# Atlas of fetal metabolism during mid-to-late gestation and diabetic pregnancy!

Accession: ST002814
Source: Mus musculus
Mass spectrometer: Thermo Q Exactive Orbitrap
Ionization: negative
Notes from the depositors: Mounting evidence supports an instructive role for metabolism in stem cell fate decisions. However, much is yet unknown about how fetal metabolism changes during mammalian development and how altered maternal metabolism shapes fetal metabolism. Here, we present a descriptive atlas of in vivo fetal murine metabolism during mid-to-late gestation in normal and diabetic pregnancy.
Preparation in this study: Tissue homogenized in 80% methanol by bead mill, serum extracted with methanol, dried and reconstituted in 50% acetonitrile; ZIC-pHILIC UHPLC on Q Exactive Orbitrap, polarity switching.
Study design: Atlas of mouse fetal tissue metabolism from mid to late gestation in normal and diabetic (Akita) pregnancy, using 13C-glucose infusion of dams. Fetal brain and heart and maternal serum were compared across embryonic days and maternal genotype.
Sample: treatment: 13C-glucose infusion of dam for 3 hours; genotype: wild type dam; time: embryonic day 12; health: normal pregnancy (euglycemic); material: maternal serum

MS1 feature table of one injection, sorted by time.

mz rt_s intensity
213.0000 345 2.4e4
329.0863 345 2.3e4
233.1016 345 2.0e4
174.0586 345 1.9e4
710.1465 345 1.8e4
376.1165 345 1.8e4
229.0702 348 6.8e4
326.9594 348 5.2e4
298.9120 348 5.1e4
192.0864 348 4.3e4
214.0203 348 2.9e4
480.1375 348 2.6e4
143.0445 348 2.4e4
654.1519 348 2.3e4
364.0822 348 2.3e4
272.0174 348 1.9e4
390.9798 348 1.9e4
152.0215 348 1.7e4
266.0094 348 1.5e4
320.8939 348 1.3e4
179.0545 351 3.7e5
168.0762 351 2.6e5
206.0452 351 1.0e5
250.0353 351 8.8e4
184.9663 351 6.1e4
165.0751 351 5.4e4
235.9521 351 4.1e4
140.9764 351 3.0e4
377.1402 351 2.7e4
342.0413 351 2.5e4
171.0760 351 2.4e4
290.0279 351 2.4e4
139.0053 351 2.1e4
253.0916 351 2.0e4
283.0768 351 2.0e4
208.0688 351 1.9e4
215.0461 351 1.9e4
152.0005 351 1.9e4
166.0599 351 1.6e4
358.8786 351 1.6e4
80.0101 351 1.1e4
105.0176 354 3.0e5
76.9684 354 1.4e5
217.1067 354 7.1e4
336.8968 354 5.3e4
160.0057 354 4.1e4
166.0209 354 3.6e4
178.0163 354 3.1e4
134.9714 354 2.8e4
94.9906 354 2.7e4
116.9268 354 2.5e4
784.1459 354 2.3e4
209.0889 354 2.0e4
470.0061 354 1.7e4
335.9005 354 1.5e4
275.9338 354 1.4e4
351.9815 354 1.4e4
259.9194 354 1.3e4
635.1779 354 1.2e4
187.1071 357 2.4e5
182.8959 357 8.8e4
249.0061 357 6.9e4
192.0495 357 4.0e4
331.0895 357 3.1e4
179.0335 357 2.7e4
353.0716 357 2.7e4
94.9545 357 2.5e4
182.9759 357 2.3e4
308.0561 357 2.3e4
108.0277 357 2.2e4
257.9234 357 2.0e4
197.9561 357 1.8e4
245.1017 357 1.7e4
406.9004 357 1.6e4
150.0472 357 1.5e4
105.9343 357 1.5e4
302.0534 357 1.4e4
183.0269 360 9.3e4
184.9513 360 3.0e4
966.2316 360 2.8e4
320.0880 360 2.6e4
869.7089 360 2.6e4
145.0601 360 2.4e4
869.8086 360 2.4e4
178.0423 360 1.8e4
114.0408 360 1.5e4
285.0802 360 1.5e4
308.0776 360 1.3e4
151.0594 364 1.6e5
391.1526 364 1.2e5
153.0263 364 8.9e4
966.4547 364 5.8e4
342.1322 364 5.2e4
242.0397 364 5.0e4
413.1342 364 3.7e4
334.1005 364 3.4e4
263.0984 364 3.4e4
212.0218 364 3.4e4
869.9082 364 2.6e4
194.9044 364 2.4e4
